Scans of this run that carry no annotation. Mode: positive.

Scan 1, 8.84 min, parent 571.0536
strong (>30%): 571.0593
medium (5-30%): 226.9502 247.8341 261.0987 312.3232 337.1091 409.0553 417.0820 447.9700 542.5711 551.0295 563.2812 568.5733
weak (<5%): 81.0303 87.0447 175.0729 176.1320 272.1604 282.2746 369.8720 378.8063 433.9944 468.2565 482.7731 518.0654 563.3646 566.2449 568.3738

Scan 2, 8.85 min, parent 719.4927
strong (>30%): 719.4962
medium (5-30%): 447.9039 582.7797 716.9937
weak (<5%): 99.0826 200.1213 214.1733 226.9506 264.1827 282.8179 313.0197 336.9789 351.2438 380.8365 388.8596 411.2859 438.2983 495.9718 505.3592 516.7883 556.7825 621.4269 640.7550 690.4654 698.9821 699.4854 716.5425 717.5335

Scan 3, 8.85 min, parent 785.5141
strong (>30%): 785.5134
medium (5-30%): 87.0435 762.5131 783.0416 783.5374
weak (<5%): 81.0310 101.0953 145.0880 200.1202 203.1269 215.1359 226.9505 229.1456 252.8730 365.1394 705.4597 733.4904 733.9831 747.4992 749.9543 763.0211 763.5146 763.8352 764.1891 764.5181 764.8496 765.1968 783.1956

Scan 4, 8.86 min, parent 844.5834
strong (>30%): 844.5828
medium (5-30%): 842.1068
weak (<5%): 175.1316 200.9516 226.9541 233.1724 331.2106 362.9242 365.1355 389.2507 447.2919 505.3360 561.3725 563.3690 621.4149 815.5538 816.0613 820.5340 840.9084 841.0645 841.2298 841.5249 841.5786 841.9252 842.2594 842.5321 842.6194 842.9284

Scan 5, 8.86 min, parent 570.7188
strong (>30%): 570.7188
weak (<5%): 117.0871 157.1040 184.1701 184.8908 186.1279 200.9482 215.1568 226.9538 230.9770 247.8273 248.1622 255.1539 267.1666 298.9781 302.2066 329.1913 345.7912 346.7777 351.2334 365.1308 370.3550 447.2072 551.3830 563.1578 568.8738

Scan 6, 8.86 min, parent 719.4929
strong (>30%): 719.4911
medium (5-30%): 184.8874 216.9204 226.9532 717.0143 717.5103
weak (<5%): 90.9759 99.0783 158.1893 186.1211 252.8771 291.2219 302.2278 447.2994 450.9942 456.8354 473.2820 480.8604 546.3713 661.8958 697.1279 706.3661 712.9749 714.9695 715.6963 715.9824 716.1368 716.4301

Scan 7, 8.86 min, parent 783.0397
strong (>30%): 87.0442 184.8893 226.9524 762.5143 763.0148 763.5129 783.0378
medium (5-30%): 203.1136 233.1856 242.8450 365.1324 475.2880 480.2995 644.8098 704.4659 733.5018 734.4942 739.5016 739.9841 763.7383 764.1515 764.1921 764.5199 764.8696 779.0147 779.5074 780.5155 781.5239

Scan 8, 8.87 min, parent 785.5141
strong (>30%): 785.5148
medium (5-30%): 783.0362 783.5383
weak (<5%): 81.0322 87.0433 99.0790 158.9596 184.8880 226.9509 233.1833 258.1617 360.7599 365.1337 733.9971 734.4972 756.4946 762.5066 763.0128 763.5109 763.8642 764.0168 764.1933 764.5253 764.8615 765.1937 765.4908 782.0541 783.8684

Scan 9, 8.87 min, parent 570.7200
strong (>30%): 570.7204
weak (<5%): 81.0312 90.9721 117.0900 175.1307 184.8860 215.1436 226.9522 247.8335 261.1076 264.1723 337.0973 387.2375 389.2613 391.9674 432.9493 525.0165 530.1669 559.9541 568.5720 569.0254

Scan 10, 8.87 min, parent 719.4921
strong (>30%): 719.4920
medium (5-30%): 717.5269
weak (<5%): 128.9556 129.9971 157.1193 158.9645 184.8903 200.9521 206.1377 242.8438 252.8713 261.1669 270.9817 300.8861 351.2586 365.7271 409.2825 447.8884 448.8177 473.9838 642.3408 684.8630 698.4686 706.3019 716.2467 716.4754 717.0172 717.4487

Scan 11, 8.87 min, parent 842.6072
strong (>30%): 226.9505 842.6050
medium (5-30%): 87.0436 117.0936 186.1244 200.9522 302.2115 389.2516 447.2933 505.3368 563.3828 621.4089 622.4244 680.4695 735.4785 737.5089 795.5440 822.5723 833.5983 834.1050 839.5612 840.1240 840.8998 841.0453 841.0919

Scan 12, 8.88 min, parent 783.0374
strong (>30%): 87.0432 226.9524 733.4893 734.0098 762.5102 763.0149 763.5100 779.5234 783.0408
medium (5-30%): 81.0293 184.8870 200.1194 203.1319 337.1003 417.2468 446.8230 475.2914 533.3217 658.4648 739.5083 763.8559 764.1901 764.5164 765.1398 779.0231 779.6614 780.5478 781.0813

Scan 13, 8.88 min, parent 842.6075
strong (>30%): 842.6108
medium (5-30%): 158.9632 175.1317 226.9527 233.1757 244.1685 331.2098 362.9248 371.2431 389.2477 447.2937 503.3269 505.3358 563.3784 621.4213 622.4271 679.4635 735.4885 737.4990 795.5436 822.5601 833.6046 834.0955 835.5816 838.5690 840.1436 841.0946

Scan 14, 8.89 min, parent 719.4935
strong (>30%): 719.4952
weak (<5%): 81.0315 81.0687 87.0396 90.9734 115.0732 117.0943 184.8893 201.9493 226.9510 242.8484 258.1265 268.8629 320.8664 371.3781 412.8516 431.0851 434.8929 448.8256 514.7952 524.8149 695.3486 698.4690 715.8004 716.7937 717.4854 717.5325 717.9352

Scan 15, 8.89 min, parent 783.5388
strong (>30%): 87.0443 733.4952 762.5113 763.0148 763.5098 783.5391
medium (5-30%): 184.8901 203.1261 226.9527 229.1456 299.1411 341.1935 346.7840 365.1364 371.2405 480.7962 631.4049 704.4623 710.9805 733.4437 740.0180 763.8501 764.0144 764.5191 764.8513 779.5229 780.5233 780.9272

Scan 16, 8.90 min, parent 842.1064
strong (>30%): 842.1072
medium (5-30%): 115.0743 117.0909 175.1311 215.1427 226.9521 244.1656 271.1518 273.1858 387.2371 447.2921 503.3220 505.3370 563.3749 619.3979 621.4186 677.4427 679.4596 737.5040 793.5269 795.5456 833.5916 839.5923 840.5806
weak (<5%): 329.1956 840.5025

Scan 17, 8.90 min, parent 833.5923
strong (>30%): 87.0452 99.0790 117.0895 175.1340 186.1232 215.1467 226.9508 233.1727 244.1649 273.1867 302.2101 331.2309 360.2523 389.2555 447.2951 505.3304 563.3754 621.4247 679.4645 737.5020 830.0461
medium (5-30%): 101.0983 157.1230 158.9635 362.9282 503.3224 795.5325 829.5499

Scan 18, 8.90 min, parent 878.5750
strong (>30%): 844.5823 845.0837 845.5849
medium (5-30%): 843.5760 846.0855
weak (<5%): 184.8872 226.9511 846.6013

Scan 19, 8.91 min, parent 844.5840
strong (>30%): 844.5835
weak (<5%): 117.0906 389.2499 447.2916 505.3368 563.3757 621.4206 679.4626 795.5482 841.5894 842.1048 842.6050

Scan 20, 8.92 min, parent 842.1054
strong (>30%): 447.2938 621.4182 842.1072
medium (5-30%): 99.0801 117.0908 175.1327 213.1072 226.9490 233.1754 244.1669 302.2116 302.7125 331.2092 360.2522 371.2448 389.2522 445.2815 448.2989 505.3395 561.3636 563.3776 619.3965 622.4203 679.4666 680.4609 737.5081 795.5519 834.0887

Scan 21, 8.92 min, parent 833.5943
strong (>30%): 99.0813 117.0910 157.1194 175.1334 186.1237 215.1432 244.1669 273.1861 302.2080 331.2321 389.2479 447.2957 505.3408 563.3787 621.4178 679.4569 737.5034 795.5452 829.5578 830.0643 830.5709
medium (5-30%): 81.0294 101.0969 115.0738 226.9484 233.1736 331.7339 448.2968

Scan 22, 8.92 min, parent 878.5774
strong (>30%): 844.5853 845.0858 845.5851
medium (5-30%): 843.5681 844.0818 846.0920 846.5887

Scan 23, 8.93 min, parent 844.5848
strong (>30%): 844.5861
weak (<5%): 117.0915 389.2498 447.2993 505.3344 563.3766 621.4196 679.4637 737.5008 841.6045 842.1073 842.6091

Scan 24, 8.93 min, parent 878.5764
strong (>30%): 844.5876 845.0892 845.5879
medium (5-30%): 843.5764 844.0753 845.0078 846.0879 846.5970

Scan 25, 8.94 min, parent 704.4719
strong (>30%): 704.4728
medium (5-30%): 184.8892 206.1401 226.9521 430.9220 702.0115 702.4973
weak (<5%): 90.9801 247.1611 253.1384 322.7082 344.0095 362.9184 486.7448 493.7425 566.8980 587.4107 589.7106 649.1254 652.4500 653.4547 659.4354 660.4472 669.9540 681.4769 681.9640 700.4818 702.1649

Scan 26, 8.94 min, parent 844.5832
strong (>30%): 844.5833
weak (<5%): 117.0897 175.1334 447.2932 505.3293 563.3738 621.4198 737.5098 795.5510 841.5826 842.1055 842.6055

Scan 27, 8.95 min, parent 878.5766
strong (>30%): 844.5815 845.0845 845.5868
medium (5-30%): 843.5793 844.0660 846.0920 846.5967
weak (<5%): 226.9544 847.0809

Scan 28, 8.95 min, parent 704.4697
strong (>30%): 704.4709
medium (5-30%): 158.9632 226.9493 430.9164 701.9841
weak (<5%): 166.0975 175.1026 182.8910 184.8855 200.9493 226.8748 264.1788 336.9226 362.9275 365.1329 429.2745 487.3157 587.3816 611.1738 634.0574 669.4358 681.4620 681.9492 682.4418 683.4307 700.9441 700.9879 702.5057

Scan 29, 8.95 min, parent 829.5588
strong (>30%): 829.5605
medium (5-30%): 99.0793 101.0951 115.0746 117.0902 157.1212 175.1339 186.1249 215.1473 226.9518 233.1756 244.1664 273.1880 302.2068 331.2278 360.2472 389.2546 447.2913 505.3284 563.3817 619.4067 621.4201 679.4586 737.5023 795.5483 806.5507 807.0588 827.0849

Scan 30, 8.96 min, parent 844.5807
strong (>30%): 844.5813
weak (<5%): 117.0906 447.2924 505.3342 563.3757 621.4157 679.4642 737.4994 841.5802 842.1055 842.6047

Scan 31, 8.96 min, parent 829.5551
strong (>30%): 829.5601
medium (5-30%): 99.0805 101.0946 117.0905 157.1209 175.1322 186.1228 215.1456 226.9484 233.1732 244.1679 273.1884 360.2532 447.2906 505.3393 561.3600 563.3744 621.4186 679.4648 680.4531 737.5037 795.5482 806.5568 807.0567 827.0880 827.5786
weak (<5%): 302.2097 738.5071

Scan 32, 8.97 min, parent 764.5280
strong (>30%): 764.5256
medium (5-30%): 226.9504 745.1772 762.5262
weak (<5%): 81.0314 90.9799 158.9657 184.8862 233.1760 247.8253 258.1691 364.2466 447.2951 467.3021 525.8552 679.4499 744.3131 744.8596 745.5043 745.8391 757.5333 759.8243 761.5010 761.8599 761.9000 762.8682

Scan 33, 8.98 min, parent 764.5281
strong (>30%): 764.5248
medium (5-30%): 226.9495 762.5356 762.8762
weak (<5%): 99.0792 158.9633 198.1243 233.1737 325.2172 363.9218 380.2563 383.2615 409.2597 420.7882 430.9062 447.2955 496.3318 563.3691 583.3933 621.4258 736.5153 744.4966 744.8568 745.1786 745.5162 761.6052 761.8498 762.1809

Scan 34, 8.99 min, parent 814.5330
strong (>30%): 814.5345
medium (5-30%): 791.5339 792.0340 812.0547 812.5607
weak (<5%): 81.0305 87.0424 200.1217 226.9477 258.1637 287.1772 299.1561 316.2000 337.1028 337.8569 359.2093 383.9035 475.2918 591.3655 762.5162 763.0200 764.1796 764.8605 769.5454 785.5374 786.0166 792.5397 793.0352

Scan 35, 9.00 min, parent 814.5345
strong (>30%): 814.5358
medium (5-30%): 87.0445 791.5378 792.0329 812.0535 812.5576
weak (<5%): 115.0780 117.0891 150.1264 184.8902 203.1292 205.1348 226.9518 229.1425 316.2116 337.1070 371.2386 554.3828 740.0147 762.5103 763.0103 763.5117 764.2087 764.5227 768.5327 769.5405 792.5342 793.0425

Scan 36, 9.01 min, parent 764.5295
strong (>30%): 764.5281
medium (5-30%): 226.9506 762.5385
weak (<5%): 99.0796 158.9626 184.8870 244.1637 258.1669 273.2031 313.1955 325.8908 352.8036 371.2388 389.2438 430.9124 438.2852 506.3388 525.8624 679.4587 727.4689 737.5127 738.5169 744.8359 745.1803 758.6530 761.8467 762.8720 763.0173

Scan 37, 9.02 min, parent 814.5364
strong (>30%): 814.5372
medium (5-30%): 791.5401 792.0417 812.0591 812.5593
weak (<5%): 87.0437 101.0975 186.1251 203.1219 226.9505 229.1374 244.1680 258.1647 316.2054 337.1058 478.8482 532.3179 762.5010 763.5225 763.8528 764.1754 764.5308 765.1855 768.5298 785.5094 792.5259 793.0375 810.5417

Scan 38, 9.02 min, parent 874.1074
strong (>30%): 844.5850 874.1066
medium (5-30%): 226.9493 843.5812 845.0851 845.5874 872.5856
weak (<5%): 90.9783 216.9267 227.9577 243.8954 302.2085 320.8676 430.9343 505.3330 559.5222 566.8890 680.4513 734.8296 781.6012 793.5173 815.0353 844.0736 850.0920 863.1350 871.1349 871.5959 872.1459

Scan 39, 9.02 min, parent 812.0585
strong (>30%): 87.0442 762.5195 791.5335 792.0372 792.5499 812.0655
medium (5-30%): 87.0193 158.9667 226.9520 337.1078 371.2421 371.7763 587.5612 603.4059 684.6878 728.4936 749.5217 763.0107 763.5104 764.0245 764.5323 768.5284 791.4767 793.0486 803.5587 808.0654 808.5522 809.0494

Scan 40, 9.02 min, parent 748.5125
strong (>30%): 744.8459 745.1803 745.5146 745.8514 748.5209
medium (5-30%): 166.1280 184.8884 200.9547 226.9559 745.4019 746.0492
weak (<5%): 101.0967 177.1181 235.1638 244.1640 268.9639 321.1323 326.8338 353.7976 362.9250 371.2370 421.8839 423.7581 727.9875 744.4825 744.7800 746.1698 746.8429

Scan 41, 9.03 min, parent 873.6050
strong (>30%): 873.6050
medium (5-30%): 844.5871 845.0870 871.1212 871.6366
weak (<5%): 117.0903 128.9558 158.9642 175.1289 200.9529 226.9512 273.1857 314.2041 346.7856 362.9221 430.9061 498.8983 503.3267 566.8830 567.8997 679.4639 795.5318 844.0807 845.0153 846.0931 870.6127 871.0381 871.5569

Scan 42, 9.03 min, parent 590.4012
strong (>30%): 587.5481 588.5502 590.4014
weak (<5%): 184.8872

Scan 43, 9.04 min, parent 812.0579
strong (>30%): 87.0423 762.5146 763.0119 791.5352 792.0281 792.5414 812.0599
medium (5-30%): 99.0779 145.0825 203.1233 226.9476 229.1328 254.1120 285.1616 337.1025 446.7102 475.2802 589.3537 681.4839 763.5111 764.1764 764.5181 768.5405 769.0231 793.0489 808.2382 808.5544 809.5074

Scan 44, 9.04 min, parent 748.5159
strong (>30%): 745.1804 745.5088 748.5169
medium (5-30%): 88.0490 108.0838 226.9563 264.1946 744.8466 745.1094 745.8536 746.1576 746.5359
weak (<5%): 81.0322 87.0429 157.1209 215.1742 268.8446 271.1517 362.9317 435.2869 621.4449 669.4641 721.3641 723.6295 745.4522 745.5729 745.6342 746.8397

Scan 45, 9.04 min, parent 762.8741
strong (>30%): 99.0791 115.0747 226.9510 244.1615 352.8029 438.2863 447.3016 545.3693 556.7636 563.3891 637.4805 679.4454 680.4642 727.4661 727.9831 728.5004 737.4832 760.5507 762.8774
medium (5-30%): 331.2098 497.3446 525.3596 760.1448

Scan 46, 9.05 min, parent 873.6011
strong (>30%): 873.6026
weak (<5%): 186.1230 226.9512 360.2454 362.9282 389.2510 430.9350 447.2909 505.3361 506.8287 559.5072 561.3571 563.3718 566.8882 621.4028 679.4631 702.8740 737.4874 786.0141 843.5825 844.5881 845.0838 845.5810 863.1088 870.6199 871.1250 871.6237

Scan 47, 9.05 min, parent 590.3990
strong (>30%): 587.5484 588.5522 590.4010
medium (5-30%): 216.9236
weak (<5%): 184.8894 186.1227 588.3882 588.8899

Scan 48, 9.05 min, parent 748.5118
strong (>30%): 745.1741 748.5149
medium (5-30%): 226.9492 744.8467 745.5150 745.8467 746.5402
weak (<5%): 108.0820 117.0906 137.1087 158.9623 264.1833 273.2029 301.9081 313.1980 362.9111 375.9432 709.4115 716.7609 717.1639 725.1470 744.3040 744.4974 745.5828 745.6649 746.0283 746.1881 746.7716

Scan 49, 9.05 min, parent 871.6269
strong (>30%): 117.0929 226.9518 362.9218 621.4230 679.4538 871.6232
medium (5-30%): 99.0796 158.9618 175.1324 186.1269 215.1475 233.1724 273.1882 371.2396 446.7194 447.2952 506.3354 561.3524 563.3730 566.8914 661.4511 737.5142 785.5243 822.8959 853.5654 863.1098 867.5971 869.5264

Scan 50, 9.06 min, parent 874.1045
strong (>30%): 874.1053
medium (5-30%): 871.1251 872.5946
weak (<5%): 117.0913 175.1316 226.9507 331.2152 362.9282 447.2940 505.3357 563.3740 621.4174 679.4487 844.5737 845.0767 862.6132 871.6227 872.1282

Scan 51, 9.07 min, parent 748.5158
strong (>30%): 748.5149
medium (5-30%): 184.8867 226.9515 744.8492 745.1786 745.4337 745.5116 745.8518 746.0361 746.5405
weak (<5%): 117.0910 157.1211 175.1377 176.1410 216.9241 233.1728 284.8135 313.1956 360.7405 476.8268 505.3352 559.3427 701.4709 724.8197 728.0065 744.4791 745.7856 745.9562

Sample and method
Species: Homo sapiens
Acquired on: maXis
Material: feces
Data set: Danone fermentation study
Repository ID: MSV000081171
